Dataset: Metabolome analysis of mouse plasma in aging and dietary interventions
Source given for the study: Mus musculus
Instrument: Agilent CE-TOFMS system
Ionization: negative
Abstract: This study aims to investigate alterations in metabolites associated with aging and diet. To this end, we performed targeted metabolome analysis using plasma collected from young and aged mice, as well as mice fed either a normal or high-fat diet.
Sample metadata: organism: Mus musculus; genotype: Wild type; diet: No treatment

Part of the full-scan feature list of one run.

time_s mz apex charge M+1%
303 61.301 2.1e3 - -
303 150.046 1.7e3 - -
304 60.475 4.0e3 - -
304 118.011 1.8e3 - -
304 121.723 1.6e3 - -
304 58.777 4.2e3 - -
304 120.628 3.4e3 - -
304 61.278 2.2e3 - -
305 60.701 2.9e3 - -
305 60.846 2.7e3 - -
306 60.118 8.4e3 - -
306 60.168 6.8e3 - -
306 58.916 4.1e3 - -
306 682.024 1.6e3 - -
306 120.244 5.7e3 - -
306 92.239 4.3e3 - -
306 60.883 2.7e3 - -
307 60.901 2.6e3 - -
308 120.372 4.9e3 - -
308 118.960 1.7e3 - -
308 60.090 1.0e4 - -
308 58.973 4.4e3 - -
309 59.984 1.4e4 - -
309 120.986 2.5e3 - -
310 118.446 1.9e3 - -
310 58.943 5.0e3 - -
310 106.019 1.7e3 - -
311 124.037 2.5e3 - -
311 61.314 2.0e3 - -
312 682.014 1.6e3 - -
312 120.640 3.5e3 - -
312 58.580 3.4e3 - -
312 118.093 2.1e3 - -
312 123.991 2.0e3 - -
313 60.914 2.6e3 - -
313 61.766 1.5e3 - -
314 61.173 2.4e3 - -
314 92.220 4.2e3 - -
315 118.554 1.8e3 - -
315 73.029 1.5e3 - -
316 89.994 4.1e3 - -
317 61.114 2.6e3 - -
317 106.022 1.7e3 - -
318 119.964 6.6e3 - -
318 61.894 1.5e3 - -
318 294.983 2.2e3 - -
319 121.780 1.5e3 - -
319 121.690 1.5e3 - -
320 152.061 2.2e3 - -
320 123.995 1.9e3 - -
320 118.877 1.5e3 - -
320 58.969 4.3e3 - -
320 92.215 4.1e3 - -
320 60.701 3.0e3 - -
320 118.763 1.6e3 - -
321 59.984 1.5e4 - -
321 60.090 1.0e4 - -
321 59.883 8.4e3 - -
321 294.976 2.2e3 - -
322 59.627 1.6e4 - -
322 60.131 8.2e3 - -
322 58.822 4.0e3 - -
322 122.038 3.2e3 - -
322 118.124 1.9e3 - -
322 92.623 1.5e3 - -
324 144.997 2.3e3 - -
324 61.611 1.7e3 - -
324 106.019 2.1e3 - -
325 120.175 7.6e3 - -
326 58.724 4.0e3 - -
326 121.383 1.9e3 - -
327 61.155 2.5e3 - -
328 294.983 2.2e3 - -
328 61.310 2.0e3 - -
328 137.045 1.9e3 - -
329 106.023 1.6e3 - -
330 60.186 6.5e3 - -
330 120.385 4.7e3 - -
330 58.578 3.1e3 - -
331 59.866 8.5e3 - -
331 61.255 2.2e3 - -
331 96.971 1.6e3 - -
332 58.943 4.5e3 - -
332 58.679 4.1e3 - -
332 150.050 2.0e3 - -
332 60.538 3.7e3 - -
332 60.746 2.9e3 - -
332 121.139 2.7e3 - -
333 60.601 3.5e3 - -
333 121.184 2.5e3 - -
334 60.855 2.6e3 - -
335 294.982 2.2e3 - -
336 91.036 2.1e3 - -
336 61.529 1.7e3 - -
336 77.024 1.5e3 - -
336 60.923 2.5e3 - -
337 60.203 6.2e3 - -
337 61.729 1.6e3 - -
338 61.296 2.0e3 - -
338 106.022 1.7e3 - -
